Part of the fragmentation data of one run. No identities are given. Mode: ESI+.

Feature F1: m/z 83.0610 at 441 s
strong (>30%): 56.0504 83.0609
medium (5-30%): 55.0551
weak (<5%): 52.9238

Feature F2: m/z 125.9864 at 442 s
strong (>30%): 58.0660 84.9603
medium (5-30%): 86.0969 102.9705
weak (<5%): 81.0705

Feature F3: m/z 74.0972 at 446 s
strong (>30%): 56.0504 74.0971
weak (<5%): 57.0537

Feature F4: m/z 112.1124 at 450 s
strong (>30%): 58.0660 112.1123

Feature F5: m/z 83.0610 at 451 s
strong (>30%): 83.0610
medium (5-30%): 55.0551 56.0504
weak (<5%): 58.9864 71.0376

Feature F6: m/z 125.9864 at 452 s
strong (>30%): 58.0660
medium (5-30%): 84.9603 86.0970 102.9708
weak (<5%): 56.9656 81.0704

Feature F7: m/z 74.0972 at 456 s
strong (>30%): 56.0504 74.0971
weak (<5%): 57.0537 57.0708

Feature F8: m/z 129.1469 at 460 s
strong (>30%): 57.0708 85.1018 129.1469
medium (5-30%): 55.0550 58.0658 110.0969
weak (<5%): 74.0970 83.0863 84.0811

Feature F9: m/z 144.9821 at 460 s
strong (>30%): 121.9663
medium (5-30%): 58.0660 62.9299 84.9603 88.0762 144.9822
weak (<5%): 84.0812

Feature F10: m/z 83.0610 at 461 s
strong (>30%): 83.0609
medium (5-30%): 55.0551 56.0504
weak (<5%): 71.0672

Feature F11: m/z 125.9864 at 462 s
strong (>30%): 58.0660 84.9603
medium (5-30%): 86.0969 102.9707

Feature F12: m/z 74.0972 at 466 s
strong (>30%): 56.0504 74.0971
weak (<5%): 57.0537

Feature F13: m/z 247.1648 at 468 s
strong (>30%): 205.1624
medium (5-30%): 202.1409 203.1460 204.1593 206.1661

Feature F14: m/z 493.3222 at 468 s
strong (>30%): 247.1647
medium (5-30%): 100.1125 204.1591 248.1677
weak (<5%): 246.1589

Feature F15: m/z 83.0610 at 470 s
strong (>30%): 83.0610
medium (5-30%): 55.0550 56.0504
weak (<5%): 60.9855

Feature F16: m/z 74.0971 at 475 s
strong (>30%): 56.0504 74.0971

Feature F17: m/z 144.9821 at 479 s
strong (>30%): 121.9663
medium (5-30%): 62.9299 84.9602 88.0762 144.9820
weak (<5%): 58.0660 84.0814

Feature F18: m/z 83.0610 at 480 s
strong (>30%): 83.0610
medium (5-30%): 55.0551 56.0504
weak (<5%): 54.0752

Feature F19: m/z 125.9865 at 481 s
strong (>30%): 58.0660
medium (5-30%): 84.9602 86.0970
weak (<5%): 55.0550 102.9705

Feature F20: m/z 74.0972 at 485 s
strong (>30%): 56.0504 74.0971
weak (<5%): 57.0537

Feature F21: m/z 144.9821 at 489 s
strong (>30%): 121.9663
medium (5-30%): 58.0660 62.9299 84.9603 88.0762 144.9821

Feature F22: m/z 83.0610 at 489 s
strong (>30%): 83.0610
medium (5-30%): 55.0551 56.0505
weak (<5%): 63.9528

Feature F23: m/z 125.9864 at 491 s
strong (>30%): 58.0660
medium (5-30%): 84.9603 86.0970
weak (<5%): 81.0704 102.9706

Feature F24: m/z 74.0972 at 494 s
strong (>30%): 56.0504 74.0971
weak (<5%): 57.0538

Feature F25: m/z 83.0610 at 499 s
strong (>30%): 56.0503 83.0610
medium (5-30%): 55.0550
weak (<5%): 51.0687 69.0014

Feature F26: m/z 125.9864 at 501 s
strong (>30%): 58.0660
medium (5-30%): 84.9603 86.0970 102.9706

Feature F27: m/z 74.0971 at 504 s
strong (>30%): 56.0504 74.0971
weak (<5%): 57.0537

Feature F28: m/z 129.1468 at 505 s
strong (>30%): 57.0708 85.1018 129.1469
medium (5-30%): 55.0551 58.0659 74.0970 110.0966
weak (<5%): 69.0704

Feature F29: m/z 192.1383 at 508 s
strong (>30%): 128.0193 192.1380
medium (5-30%): 59.0500 100.0247 110.0090 129.0203 146.0298 151.0355
weak (<5%): 105.0035 147.0307

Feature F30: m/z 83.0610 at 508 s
strong (>30%): 83.0610
medium (5-30%): 55.0551 56.0504
weak (<5%): 54.0346 68.9248

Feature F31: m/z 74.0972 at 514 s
strong (>30%): 56.0504 74.0971
weak (<5%): 57.0538

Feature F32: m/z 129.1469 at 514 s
strong (>30%): 57.0708 85.1017 129.1469
medium (5-30%): 55.0550 58.0659 74.0972 83.0860 110.0970

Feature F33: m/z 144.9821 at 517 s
strong (>30%): 121.9663
medium (5-30%): 58.0660 62.9299 84.9602 88.0762 144.9823
weak (<5%): 84.0814

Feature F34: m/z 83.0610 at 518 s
strong (>30%): 83.0610
medium (5-30%): 55.0550 56.0504
weak (<5%): 74.9030

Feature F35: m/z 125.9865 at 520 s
strong (>30%): 58.0660
medium (5-30%): 84.9603 86.0970 102.9706

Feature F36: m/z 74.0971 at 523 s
strong (>30%): 56.0504 74.0971
weak (<5%): 57.0538

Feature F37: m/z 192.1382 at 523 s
strong (>30%): 128.0193 192.1381
medium (5-30%): 59.0500 100.0247 110.0089 118.0350 129.0204 146.0297 147.0311 151.0353
weak (<5%): 105.0035

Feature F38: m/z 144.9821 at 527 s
strong (>30%): 121.9662
medium (5-30%): 58.0660 62.9298 84.9603 88.0762 144.9821
weak (<5%): 84.0813

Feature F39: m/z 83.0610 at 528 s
strong (>30%): 83.0610
medium (5-30%): 55.0551 56.0504
weak (<5%): 50.8086 74.1675

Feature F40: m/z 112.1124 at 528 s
strong (>30%): 58.0660 112.1123

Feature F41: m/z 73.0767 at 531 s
strong (>30%): 56.0504 73.0767

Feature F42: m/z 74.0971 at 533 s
strong (>30%): 56.0504 74.0971
weak (<5%): 57.0537

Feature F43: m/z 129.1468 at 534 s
strong (>30%): 57.0708 85.1018 129.1468
medium (5-30%): 55.0550 58.0659 74.0971 83.0861 110.0967

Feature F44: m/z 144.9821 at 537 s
strong (>30%): 121.9663
medium (5-30%): 58.0660 62.9299 88.0762 144.9821

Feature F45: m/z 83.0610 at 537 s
strong (>30%): 83.0610
medium (5-30%): 55.0551 56.0503
weak (<5%): 63.9566

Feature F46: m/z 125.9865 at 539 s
strong (>30%): 58.0660
medium (5-30%): 84.9603 86.0970

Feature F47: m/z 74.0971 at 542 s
strong (>30%): 56.0504 74.0971
weak (<5%): 57.0538

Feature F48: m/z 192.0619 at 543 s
strong (>30%): 128.0193
medium (5-30%): 59.0500 100.0247 105.0035 110.0090 118.0351 129.0203 146.0298 151.0353

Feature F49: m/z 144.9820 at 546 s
strong (>30%): 121.9663
medium (5-30%): 62.9299 88.0762 144.9820
weak (<5%): 58.0659 84.0813 84.9604

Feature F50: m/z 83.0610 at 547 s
strong (>30%): 83.0610
medium (5-30%): 55.0551 56.0503
weak (<5%): 57.5159 59.1965 78.2231

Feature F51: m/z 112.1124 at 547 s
strong (>30%): 58.0660 112.1123

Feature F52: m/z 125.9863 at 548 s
strong (>30%): 58.0660
medium (5-30%): 84.9603 86.0970

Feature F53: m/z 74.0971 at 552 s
strong (>30%): 56.0504 74.0972
weak (<5%): 57.0538

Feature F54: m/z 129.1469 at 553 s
strong (>30%): 57.0709 85.1018 129.1469
medium (5-30%): 55.0551 58.0660 74.0970 110.0968
weak (<5%): 83.0858

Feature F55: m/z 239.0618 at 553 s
strong (>30%): 78.0827 198.1853
medium (5-30%): 89.0603 197.1729 199.1881 239.0619
weak (<5%): 196.1697

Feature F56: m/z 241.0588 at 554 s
strong (>30%): 78.0827
medium (5-30%): 79.0860 241.0587

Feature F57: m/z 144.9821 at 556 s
strong (>30%): 121.9662
medium (5-30%): 62.9299 88.0762 144.9820
weak (<5%): 58.0660

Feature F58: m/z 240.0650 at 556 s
strong (>30%): 78.0827
weak (<5%): 198.1851

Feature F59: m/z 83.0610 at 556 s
strong (>30%): 83.0609
medium (5-30%): 55.0551 56.0503
weak (<5%): 57.8932

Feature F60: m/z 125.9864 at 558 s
strong (>30%): 58.0660
medium (5-30%): 84.9602 86.0970
weak (<5%): 55.0550 102.9707

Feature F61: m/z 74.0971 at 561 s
strong (>30%): 56.0503 74.0971
weak (<5%): 57.0537

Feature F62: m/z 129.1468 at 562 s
strong (>30%): 57.0708 85.1017 129.1467
medium (5-30%): 55.0550 58.0659 110.0966

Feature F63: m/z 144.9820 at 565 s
strong (>30%): 121.9663
medium (5-30%): 58.0660 62.9299 88.0762 144.9821
weak (<5%): 84.0814

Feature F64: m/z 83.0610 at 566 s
strong (>30%): 56.0504 83.0610
medium (5-30%): 55.0551
weak (<5%): 63.7261 70.1728

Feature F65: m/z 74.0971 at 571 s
strong (>30%): 56.0504 74.0971
weak (<5%): 57.0537

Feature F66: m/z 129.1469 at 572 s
strong (>30%): 57.0708 85.1017 129.1469
medium (5-30%): 55.0551 58.0659 74.0970
weak (<5%): 110.0967

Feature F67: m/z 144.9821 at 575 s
strong (>30%): 121.9663
medium (5-30%): 58.0659 62.9299 88.0762 144.9821
weak (<5%): 84.0814 103.9559

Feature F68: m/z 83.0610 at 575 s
strong (>30%): 56.0504 83.0610
medium (5-30%): 55.0551
weak (<5%): 57.0815

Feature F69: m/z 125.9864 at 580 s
strong (>30%): 58.0660
medium (5-30%): 84.9602 86.0970

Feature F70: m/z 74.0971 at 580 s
strong (>30%): 56.0504 74.0971
weak (<5%): 57.0538

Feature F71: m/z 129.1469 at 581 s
strong (>30%): 57.0708 85.1017 129.1467
medium (5-30%): 55.0550 58.0658 74.0970 110.0966

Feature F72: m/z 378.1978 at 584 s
strong (>30%): 100.1125 279.0931
medium (5-30%): 101.1157 280.0964

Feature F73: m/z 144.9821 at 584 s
strong (>30%): 121.9663
medium (5-30%): 58.0660 62.9299 88.0762 144.9821
weak (<5%): 84.0813 84.9604

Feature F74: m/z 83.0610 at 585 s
strong (>30%): 83.0610
medium (5-30%): 55.0550 56.0503
weak (<5%): 61.9269

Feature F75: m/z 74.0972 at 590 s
strong (>30%): 56.0504 74.0971
weak (<5%): 57.0537

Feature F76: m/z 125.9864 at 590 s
strong (>30%): 58.0660
medium (5-30%): 84.9603 86.0970

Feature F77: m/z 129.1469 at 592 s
strong (>30%): 57.0708 85.1018 129.1470
medium (5-30%): 55.0550 58.0659 110.0967
weak (<5%): 83.0862

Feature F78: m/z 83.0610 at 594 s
strong (>30%): 83.0610
medium (5-30%): 55.0550 56.0503
weak (<5%): 69.3632 73.5688

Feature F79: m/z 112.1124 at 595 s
strong (>30%): 58.0660 112.1124

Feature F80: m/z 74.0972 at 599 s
strong (>30%): 56.0504 74.0971
weak (<5%): 57.0538

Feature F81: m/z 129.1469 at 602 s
strong (>30%): 57.0708 85.1018 129.1468
medium (5-30%): 55.0551 58.0660 74.0971 83.0861 110.0966
weak (<5%): 98.0970

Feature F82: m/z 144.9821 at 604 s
strong (>30%): 121.9663
medium (5-30%): 62.9299 88.0762 144.9822
weak (<5%): 58.0660 84.9603

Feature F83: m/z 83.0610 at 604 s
strong (>30%): 83.0610
medium (5-30%): 55.0551 56.0504
weak (<5%): 55.7773

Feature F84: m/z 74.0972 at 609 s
strong (>30%): 56.0504 74.0972
weak (<5%): 57.0537

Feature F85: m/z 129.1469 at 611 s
strong (>30%): 57.0708 85.1018 129.1468
medium (5-30%): 55.0550 58.0659 74.0971 110.0967

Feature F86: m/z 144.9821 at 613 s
strong (>30%): 121.9663
medium (5-30%): 58.0660 62.9299 88.0763 144.9823

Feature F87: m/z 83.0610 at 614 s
strong (>30%): 83.0610
medium (5-30%): 55.0551 56.0503
weak (<5%): 70.9128

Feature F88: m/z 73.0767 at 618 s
strong (>30%): 56.0504 73.0768

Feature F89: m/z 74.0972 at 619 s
strong (>30%): 56.0504 74.0971
weak (<5%): 57.0538

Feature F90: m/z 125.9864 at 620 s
strong (>30%): 58.0660
medium (5-30%): 84.9603 86.0970
weak (<5%): 102.9709

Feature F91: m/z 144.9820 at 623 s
strong (>30%): 121.9663
medium (5-30%): 58.0660 62.9299 88.0762 144.9822

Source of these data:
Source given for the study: Water
Sample: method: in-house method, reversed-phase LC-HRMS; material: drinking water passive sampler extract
